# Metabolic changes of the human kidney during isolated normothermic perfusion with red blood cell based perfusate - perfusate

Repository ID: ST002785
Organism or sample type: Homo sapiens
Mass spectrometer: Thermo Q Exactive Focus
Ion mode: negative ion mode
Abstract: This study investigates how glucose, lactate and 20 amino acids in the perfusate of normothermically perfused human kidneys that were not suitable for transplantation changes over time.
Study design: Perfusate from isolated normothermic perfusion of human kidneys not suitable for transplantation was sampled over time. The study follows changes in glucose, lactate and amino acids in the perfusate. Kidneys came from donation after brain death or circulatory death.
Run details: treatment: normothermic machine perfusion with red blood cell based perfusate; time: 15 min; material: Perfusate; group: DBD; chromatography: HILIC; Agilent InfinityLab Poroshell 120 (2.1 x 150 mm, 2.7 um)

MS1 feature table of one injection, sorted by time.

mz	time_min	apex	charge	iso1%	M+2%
175.005	13.95	4.7e4	-	-	-
174.908	13.95	4.5e4	-	-	-
76.979	13.96	3.3e4	-	-	-
140.972	13.98	3.4e4	-	-	-
118.999	13.98	4.3e4	-	-	-
174.893	13.99	2.1e5	-	-	-
111.009	13.99	6.2e4	-	-	-
136.991	13.99	5.9e4	-	-	-
96.977	14.00	6.7e4	-	-	-
174.906	14.00	3.8e4	-	-	-
119.070	14.01	4.2e4	-	-	-
125.900	14.01	3.8e4	-	-	-
175.006	14.03	4.7e4	-	-	-
78.958	14.03	2.3e5	-	-	-
140.986	14.05	6.3e4	-	-	-
96.977	14.05	6.7e4	-	-	-
78.958	14.06	2.2e5	-	-	-
119.000	14.06	4.9e4	-	-	-
80.975	14.06	1.6e5	-	-	-
151.026	14.07	3.1e4	-	-	-
175.019	14.09	2.3e5	-	-	-
141.061	14.09	3.8e4	-	-	-
125.900	14.09	3.4e4	-	-	-
174.893	14.10	1.9e5	-	-	-
118.999	14.10	4.4e4	-	-	-
175.023	14.11	3.6e4	-	-	-
123.022	14.11	9.4e4	-	-	-
111.009	14.11	6.3e4	-	-	-
332.909	14.12	9.4e4	-	-	-
125.900	14.14	4.4e4	-	-	-
175.006	14.14	3.8e4	-	-	-
78.958	14.15	2.6e5	-	-	-
175.020	14.18	1.7e5	-	-	-
130.087	14.20	6.0e4	-	-	-
151.061	14.20	3.3e4	-	-	-
175.018	14.21	2.3e5	-	-	-
78.958	14.21	2.1e5	-	-	-
119.069	14.21	5.7e4	-	-	-
76.970	14.22	5.8e4	-	-	-
111.009	14.22	5.6e4	-	-	-
175.006	14.22	5.2e4	-	-	-
174.908	14.24	3.8e4	-	-	-
96.977	14.25	7.5e4	-	-	-
174.896	14.26	2.2e5	-	-	-
175.020	14.26	1.8e5	-	-	-
119.001	14.26	4.8e4	-	-	-
78.958	14.26	2.2e5	-	-	-
174.899	14.27	5.9e4	-	-	-
96.977	14.31	6.5e4	-	-	-
78.958	14.33	2.3e5	-	-	-
175.020	14.36	1.4e5	-	-	-
111.000	14.36	6.3e4	-	-	-
119.071	14.36	3.5e4	-	-	-
76.970	14.37	6.0e4	-	-	-
119.000	14.37	5.0e4	-	-	-
201.026	14.39	6.6e4	-	-	-
174.907	14.39	4.8e4	-	-	-
175.006	14.39	3.8e4	-	-	-
78.958	14.40	2.2e5	-	-	-
174.894	14.40	2.1e5	-	-	-
224.096	14.40	5.5e4	-	-	-
96.977	14.42	7.7e4	-	-	-
174.899	14.43	5.6e4	-	-	-
92.034	14.44	2.8e5	-	-	-
111.009	14.46	6.4e4	-	-	-
638.005	14.48	7.8e4	-	-	-
78.958	14.49	2.1e5	-	-	-
76.970	14.49	6.0e4	-	-	-
96.977	14.51	7.3e4	-	-	-
272.924	14.52	1.2e5	-	-	-
88.988	14.52	1.7e5	-	-	-
174.894	14.53	2.1e5	-	-	-
119.000	14.53	5.0e4	-	-	-
84.009	14.55	4.7e4	-	-	-
125.900	14.56	4.3e4	-	-	-
187.097	14.57	3.1e4	-	-	-
78.959	14.57	1.9e5	-	-	-
76.970	14.58	6.2e4	-	-	-
78.958	14.58	2.2e5	-	-	-
175.020	14.58	1.8e5	-	-	-
119.070	14.58	4.6e4	-	-	-
174.892	14.59	1.3e5	-	-	-
96.977	14.60	6.6e4	-	-	-
76.970	14.65	5.6e4	-	-	-
119.000	14.65	5.2e4	-	-	-
175.017	14.67	1.8e5	-	-	-
96.977	14.67	7.2e4	-	-	-
118.999	14.67	4.3e4	-	-	-
78.958	14.67	2.0e5	-	-	-
175.005	14.68	4.0e4	-	-	-
76.979	14.68	3.2e4	-	-	-
119.000	14.68	5.4e4	-	-	-
76.970	14.71	5.5e4	-	-	-
96.977	14.73	7.5e4	-	-	-
136.991	14.73	6.1e4	-	-	-
125.900	14.74	4.2e4	-	-	-
78.958	14.74	2.2e5	-	-	-
76.970	14.74	5.4e4	-	-	-
174.891	14.75	9.0e4	-	-	-
96.977	14.76	6.9e4	-	-	-
